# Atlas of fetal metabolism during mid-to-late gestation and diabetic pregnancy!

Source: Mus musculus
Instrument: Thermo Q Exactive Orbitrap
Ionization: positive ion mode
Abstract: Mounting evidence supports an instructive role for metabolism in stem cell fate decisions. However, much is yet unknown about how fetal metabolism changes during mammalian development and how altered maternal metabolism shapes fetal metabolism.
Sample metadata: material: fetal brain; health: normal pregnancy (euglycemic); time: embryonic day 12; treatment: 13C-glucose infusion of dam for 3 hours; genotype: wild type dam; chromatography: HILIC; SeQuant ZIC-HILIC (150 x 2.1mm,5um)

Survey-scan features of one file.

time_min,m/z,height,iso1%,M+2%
22.36,156.0024,1.1e4,-,-
22.36,199.9797,1.0e4,-,-
22.36,174.0131,7.0e3,-,-
22.36,159.0074,6.9e3,-,-
22.36,325.9597,6.9e3,-,-
22.36,348.9779,4.4e3,-,-
22.36,143.0107,4.2e3,-,-
22.36,124.0437,3.5e3,-,-
22.42,139.0177,1.3e5,-,-
22.42,182.0234,6.3e4,-,-
22.42,97.9917,3.6e4,-,-
22.42,140.9969,1.7e4,-,-
22.42,403.9368,8.6e3,-,-
22.42,223.0501,6.2e3,-,-
22.42,96.0240,4.6e3,-,-
22.42,251.9929,4.6e3,-,-
22.42,153.9576,4.2e3,-,-
22.42,204.1592,4.0e3,-,-
22.48,188.9413,6.8e3,-,-
22.48,284.9873,4.2e3,-,-
22.53,166.0459,8.2e4,12,-
22.53,136.9496,1.7e4,-,-
22.53,180.0863,6.9e3,-,-
22.53,143.0700,5.4e3,-,-
22.53,240.9975,5.2e3,-,-
22.59,135.0665,4.4e4,-,-
22.59,197.0087,1.1e4,-,-
22.59,304.9361,7.9e3,-,-
22.59,143.0483,6.7e3,-,-
22.59,261.9453,6.6e3,-,-
22.59,125.0194,5.2e3,-,-
22.59,134.0810,4.3e3,-,-
22.65,186.9438,4.6e4,-,-
22.65,202.9214,4.4e4,-,-
22.65,137.9837,4.3e4,-,-
22.65,120.9723,4.1e4,-,-
22.65,122.0063,4.0e4,15,-
22.65,162.9288,3.6e4,-,-
22.65,203.9554,2.8e4,-,-
22.65,96.9576,1.4e4,-,-
22.65,125.0379,1.1e4,-,-
22.65,200.9317,7.3e3,-,-
22.65,223.9857,6.0e3,-,-
22.65,142.0516,6.0e3,-,-
22.65,100.0246,5.2e3,-,-
22.65,177.1483,4.2e3,-,-
22.70,128.9535,9.3e4,-,-
22.70,274.0563,2.1e4,-,-
22.70,226.9359,1.9e4,-,-
22.70,275.0903,1.8e4,-,-
22.70,290.0339,1.7e4,-,-
22.70,291.0679,1.5e4,-,-
22.70,163.0326,1.5e4,-,-
22.70,198.0968,1.4e4,-,-
22.70,268.8927,1.1e4,-,-
22.70,296.9171,4.9e3,-,-
22.76,212.1753,1.0e5,-,-
22.76,212.0840,7.1e4,-,-
22.76,212.1031,4.1e4,-,-
22.76,256.0584,3.8e4,-,-
22.76,173.1282,1.8e4,-,-
22.76,126.0525,1.5e4,-,-
22.76,212.0331,1.5e4,-,-
22.76,202.0682,1.3e4,-,-
22.76,166.9747,1.1e4,-,-
22.76,296.0506,1.0e4,-,-
22.76,340.0402,7.9e3,-,-
22.82,284.1961,2.2e4,-,-
22.82,394.3518,2.0e4,-,-
22.82,350.3255,2.0e4,-,-
22.82,378.8996,2.0e4,-,-
22.82,452.8805,1.6e4,-,-
22.82,482.4039,1.3e4,-,-
22.82,408.3677,1.2e4,-,-
22.82,274.9307,1.0e4,-,-
22.82,113.0598,9.3e3,-,-
22.87,290.2683,1.4e5,15,-
22.87,432.2371,1.0e5,29,-
22.87,415.2104,6.4e4,24,-
22.87,327.0073,5.1e4,-,-
22.87,329.0043,5.0e4,-,-
22.87,304.2475,4.7e4,-,-
22.87,332.2787,4.2e4,-,-
22.87,258.2422,3.9e4,-,-
22.87,318.2995,3.6e4,-,-
22.87,315.2522,3.2e4,-,-
22.87,295.2374,3.2e4,-,-
22.87,223.0961,3.1e4,-,-
22.87,288.2526,3.1e4,-,-
22.87,353.2654,2.5e4,-,-
22.87,258.2058,2.3e4,-,-
22.87,381.2965,2.2e4,-,-
22.87,316.2838,2.0e4,-,-
22.87,318.9380,1.8e4,-,-
22.87,306.2994,1.7e4,-,-
22.87,438.3777,1.7e4,-,-
22.87,373.9442,1.6e4,-,-
22.87,331.0013,1.6e4,-,-
22.87,268.1900,1.6e4,-,-
22.87,299.2576,1.5e4,-,-
22.87,166.0861,1.5e4,-,-
22.87,246.1958,1.5e4,-,-
22.87,348.3099,1.5e4,-,-
22.87,91.0539,1.4e4,-,-
22.87,335.1567,1.4e4,-,-
22.87,283.2625,1.4e4,-,-
22.87,294.2058,1.2e4,-,-
22.87,242.2108,1.2e4,-,-
22.87,453.9022,1.1e4,-,-
22.87,311.9440,1.0e4,-,-
22.87,287.2211,1.0e4,-,-
22.87,380.3001,1.0e4,-,-
22.87,147.1126,9.2e3,-,-
22.87,268.1032,8.7e3,-,-
22.87,364.3411,8.6e3,-,-
22.92,149.0232,1.8e5,9,-
22.92,447.9135,1.3e5,-,-
22.92,117.0700,1.0e5,10,-
22.92,449.9106,9.4e4,-,-
22.92,430.8870,9.3e4,-,-
22.92,432.8842,8.3e4,-,-
22.92,158.1537,7.3e4,-,-
22.92,445.9166,6.7e4,-,-
22.92,330.1691,6.2e4,19,-
22.92,212.1052,5.9e4,-,-
22.92,205.0857,5.9e4,-,-
22.92,278.2108,5.7e4,-,-
22.92,428.8902,4.9e4,-,-
22.92,272.2578,4.7e4,-,-
22.92,190.0496,4.5e4,-,-
22.92,315.1576,4.4e4,-,-
22.92,405.1987,4.3e4,22,-
22.92,224.2005,4.2e4,-,-
22.92,451.9078,4.1e4,-,-
22.92,434.8811,3.3e4,-,-
22.92,244.2265,3.1e4,-,-
22.92,300.2890,2.9e4,-,-
22.92,212.0810,2.7e4,-,-
22.92,214.1798,2.6e4,-,-
22.92,370.2328,2.6e4,-,-
22.92,267.2059,2.6e4,-,-
22.92,423.2481,2.5e4,-,-
22.92,198.1852,2.2e4,-,-
22.92,226.1796,2.1e4,-,-
22.92,680.4787,2.0e4,51,-
22.92,396.9147,1.9e4,-,-
22.92,297.1590,1.9e4,-,-
22.92,216.1955,1.9e4,-,-
22.92,262.2373,1.8e4,-,-
22.92,222.1486,1.8e4,-,-
22.92,212.0524,1.8e4,-,-
22.92,370.9811,1.7e4,-,-
22.92,249.1852,1.7e4,-,-
22.92,212.0739,1.7e4,-,-
22.92,310.2004,1.7e4,-,-
22.92,91.0547,1.6e4,-,-
22.92,376.3411,1.6e4,-,-
22.92,161.0959,1.6e4,-,-
22.92,255.2315,1.5e4,-,-
22.92,230.2108,1.5e4,-,-
22.92,227.1999,1.5e4,-,-
22.92,212.1176,1.4e4,-,-
22.92,286.2736,1.4e4,-,-
22.92,232.1902,1.4e4,-,-
22.92,328.2011,1.4e4,-,-
22.92,269.1851,1.4e4,-,-
22.92,545.9978,1.4e4,-,-
22.92,240.1956,1.3e4,-,-
22.92,236.1636,1.3e4,-,-
22.92,336.3253,1.2e4,-,-
22.92,223.1688,1.1e4,-,-
22.92,221.0167,1.0e4,-,-
22.92,170.1538,9.9e3,-,-
22.92,399.2498,9.2e3,-,-
22.92,166.1225,9.2e3,-,-
22.92,346.0310,8.9e3,-,-
22.92,179.1064,8.8e3,-,-
22.92,239.1277,8.3e3,-,-
22.92,421.1722,8.2e3,-,-
22.92,541.0422,7.8e3,-,-
22.98,400.2432,1.9e5,19,-
22.98,338.3408,1.5e5,22,-
22.98,249.1956,1.4e5,14,8
22.98,238.1796,1.1e5,14,-
22.98,250.1797,1.1e5,13,-
22.98,256.2629,1.1e5,16,-
22.98,383.2166,8.7e4,21,-
22.98,212.0126,8.4e4,-,-
22.98,228.2318,6.8e4,-,-
22.98,212.1286,6.2e4,-,-
22.98,200.2007,5.9e4,-,-
22.98,210.1851,5.8e4,-,-
22.98,112.0871,5.3e4,-,-
22.98,172.1693,4.2e4,-,-
22.98,220.1691,4.1e4,-,-
22.98,406.2214,4.0e4,22,-
22.98,186.1851,3.2e4,-,-
22.98,231.1159,3.2e4,-,-
22.98,200.1642,3.0e4,-,-
22.98,225.1955,2.7e4,-,-
22.98,330.2167,2.6e4,-,-
22.98,256.2265,2.6e4,-,-
22.98,214.2163,2.5e4,-,-
22.98,211.1691,2.5e4,-,-
22.98,227.2114,2.4e4,-,-
22.98,375.9365,2.4e4,-,-
22.98,186.1486,2.3e4,-,-
22.98,219.0985,2.3e4,-,-
22.98,223.1801,2.2e4,-,-
22.98,242.2472,2.2e4,-,-
22.98,353.2060,2.1e4,-,-
22.98,261.1591,2.1e4,-,-
22.98,391.9594,1.9e4,-,-
22.98,327.0772,1.9e4,-,-
22.98,194.1538,1.9e4,-,-
22.98,241.0852,1.8e4,-,-
22.98,313.1894,1.8e4,-,-
22.98,177.1271,1.8e4,-,-
22.98,222.1846,1.8e4,-,-
22.98,284.2941,1.7e4,-,-
22.98,162.1122,1.7e4,-,-
22.98,156.1381,1.7e4,-,-
22.98,355.3671,1.6e4,-,-
22.98,174.1487,1.5e4,-,-
22.98,313.9825,1.5e4,-,-
22.98,144.1381,1.5e4,-,-
22.98,193.1585,1.5e4,-,-
22.98,201.1594,1.4e4,-,-
22.98,182.1172,1.4e4,-,-
22.98,213.1845,1.4e4,-,-
22.98,243.1374,1.4e4,-,-
22.98,270.2786,1.3e4,-,-
22.98,286.2007,1.3e4,-,-
22.98,257.2215,1.2e4,-,-
22.98,234.1848,1.2e4,-,-
22.98,201.1847,1.2e4,-,-
22.98,163.0751,1.2e4,-,-
22.98,265.1903,1.1e4,-,-
22.98,263.2112,1.1e4,-,-
22.98,147.0802,1.1e4,-,-
22.98,344.0336,1.1e4,-,-
22.98,445.1640,1.0e4,-,-
22.98,168.1380,1.0e4,-,-
22.98,264.1951,1.0e4,-,-
22.98,331.2006,9.7e3,-,-
22.98,146.1173,9.7e3,-,-
22.98,388.2107,9.7e3,-,-
22.98,208.1693,9.3e3,-,-
22.98,149.0596,8.8e3,-,-
22.98,104.0428,8.1e3,-,-
22.98,135.1167,7.3e3,-,-
23.03,236.0731,6.0e4,-,-
23.03,169.1333,6.0e4,-,-
23.03,190.9570,5.3e4,-,-
23.03,188.9574,5.0e4,-,-
23.03,212.0598,3.8e4,-,-
23.03,151.0864,3.5e4,-,-
23.03,180.1016,2.9e4,-,-
23.03,181.1332,2.5e4,-,-
23.03,400.8866,2.3e4,-,-
23.03,165.1020,2.0e4,-,-
23.03,226.1220,1.9e4,-,-
23.03,219.0469,1.9e4,-,-
23.03,250.9871,1.8e4,-,-
23.03,236.2005,1.7e4,-,-
23.03,230.1171,1.6e4,-,-
23.03,162.0911,1.2e4,-,-
23.03,154.1224,1.1e4,-,-
23.03,164.1068,8.6e3,-,-
23.03,218.1535,8.4e3,-,-
23.03,171.1202,6.8e3,-,-
23.09,220.1327,1.1e5,15,-
23.09,202.1224,9.0e4,12,-
23.09,181.1696,1.6e4,-,-
23.09,147.0762,1.5e4,-,-
23.09,313.3203,1.0e4,-,-
23.09,136.1119,8.3e3,-,-
23.09,125.1073,8.3e3,-,-
23.15,158.0962,3.3e4,-,-
23.15,195.1853,1.6e4,-,-
23.15,226.1587,1.3e4,-,-
23.15,132.0766,1.0e4,-,-
23.15,139.1228,9.6e3,-,-
23.15,85.0513,4.8e3,-,-
23.20,246.2421,2.2e5,15,-
23.20,218.2109,7.6e4,-,-
23.20,144.0806,2.0e4,-,-
23.20,219.1487,9.2e3,-,-
23.20,195.1127,8.9e3,-,-
23.20,308.0901,6.2e3,-,-
23.20,137.0707,4.8e3,-,-
23.20,112.0507,4.7e3,-,-
23.20,134.0446,4.2e3,-,-
23.26,122.0601,6.1e4,-,-
23.26,184.1693,2.1e4,-,-
23.26,138.0660,1.7e4,-,-
23.26,198.0549,1.1e4,-,-
23.26,234.0904,6.6e3,-,-
23.32,212.1254,1.2e4,-,-
23.32,186.9522,9.8e3,-,-
23.32,300.9274,5.7e3,-,-
23.32,642.6011,5.1e3,-,-
23.32,258.2783,3.6e3,-,-
23.44,181.9967,9.1e3,-,-
23.44,171.1200,5.5e3,-,-
23.50,295.9719,6.4e3,-,-
23.50,298.3459,6.4e3,-,-
23.50,151.0322,5.2e3,-,-
23.50,142.0262,4.8e3,-,-
23.50,123.1168,3.5e3,-,-
23.56,164.9703,8.5e3,-,-
23.56,390.9628,4.2e3,-,-
23.56,209.0124,4.1e3,-,-
23.56,183.9922,3.9e3,-,-
23.56,243.2868,3.9e3,-,-
23.56,188.9478,3.8e3,-,-
23.62,270.3146,7.3e3,-,-
23.62,202.9632,6.3e3,-,-
23.74,171.1735,6.7e3,-,-
23.81,212.0094,1.1e4,-,-
23.81,196.9947,3.6e3,-,-
23.81,170.0810,3.6e3,-,-
23.81,213.1954,3.5e3,-,-
23.81,285.1798,3.4e3,-,-
23.86,242.2834,2.2e4,-,-
23.86,214.2523,1.8e4,-,-
23.86,214.9831,1.0e4,-,-
23.86,169.0016,9.9e3,-,-
23.86,198.0078,5.4e3,-,-
23.86,212.0241,4.7e3,-,-
23.86,513.9437,3.9e3,-,-
23.92,193.0016,7.5e4,6,39
23.92,178.9859,3.9e4,-,-
23.92,200.9678,1.5e4,-,-
23.92,180.9813,1.5e4,-,-
23.92,210.0280,1.1e4,-,-
23.92,207.0172,1.0e4,-,-
23.92,495.9330,4.0e3,-,-
23.92,231.1585,3.9e3,-,-
23.92,166.9657,2.8e3,-,-
23.98,196.0125,1.3e4,-,-
23.98,361.1744,3.4e3,-,-
23.98,343.2047,3.4e3,-,-
24.04,500.8883,3.8e3,-,-
24.04,242.1382,3.6e3,-,-
24.04,138.0911,3.0e3,-,-
24.10,170.9971,4.2e3,-,-
24.16,244.2627,4.7e3,-,-
24.16,196.1175,4.0e3,-,-
24.16,183.0172,3.6e3,-,-
24.16,139.0751,3.4e3,-,-
24.16,267.1709,3.0e3,-,-
24.29,171.0889,4.7e3,-,-
24.29,326.2062,3.1e3,-,-
24.29,336.3094,3.0e3,-,-
24.34,234.0906,3.9e3,-,-
24.34,361.2110,3.8e3,-,-
24.34,269.2102,3.7e3,-,-
24.41,268.1898,4.1e3,-,-
24.41,199.0964,3.4e3,-,-
24.41,240.1223,3.2e3,-,-
24.47,212.0149,1.9e4,-,-
24.47,212.0629,1.4e4,-,-
24.47,171.1047,4.6e3,-,-
24.47,468.3880,4.0e3,-,-
24.47,253.1473,3.5e3,-,-
24.47,241.2157,3.5e3,-,-
24.47,240.1353,3.4e3,-,-
24.47,327.1692,3.3e3,-,-
24.47,331.1849,3.0e3,-,-
24.53,344.0334,3.6e3,-,-
24.53,237.1850,3.3e3,-,-
24.53,344.2259,3.3e3,-,-
24.59,330.2162,3.4e3,-,-
24.65,294.1325,4.1e3,-,-
24.65,258.2056,3.6e3,-,-
24.71,212.1275,1.9e4,-,-
24.71,171.1713,9.2e3,-,-
24.71,226.1589,3.9e3,-,-
24.71,164.1068,3.8e3,-,-
24.76,225.1839,3.7e3,-,-
24.76,209.0599,3.7e3,-,-
24.76,149.0595,3.1e3,-,-
24.82,141.0656,3.1e3,-,-
24.89,241.1790,3.2e3,-,-
24.95,212.1141,6.3e3,-,-
24.95,154.1223,3.3e3,-,-
25.01,324.1431,4.2e3,-,-
25.01,157.1334,3.6e3,-,-
25.07,258.2784,5.3e3,-,-
25.07,287.2208,3.5e3,-,-
25.07,242.1383,3.5e3,-,-
25.13,526.4298,4.6e3,-,-
25.13,538.0110,3.6e3,-,-
25.13,306.2992,3.6e3,-,-
25.13,361.2112,3.6e3,-,-
25.19,91.0546,3.5e3,-,-
25.19,193.1431,3.3e3,-,-
25.25,171.1052,7.0e3,-,-
25.25,171.1052,5.8e3,-,-
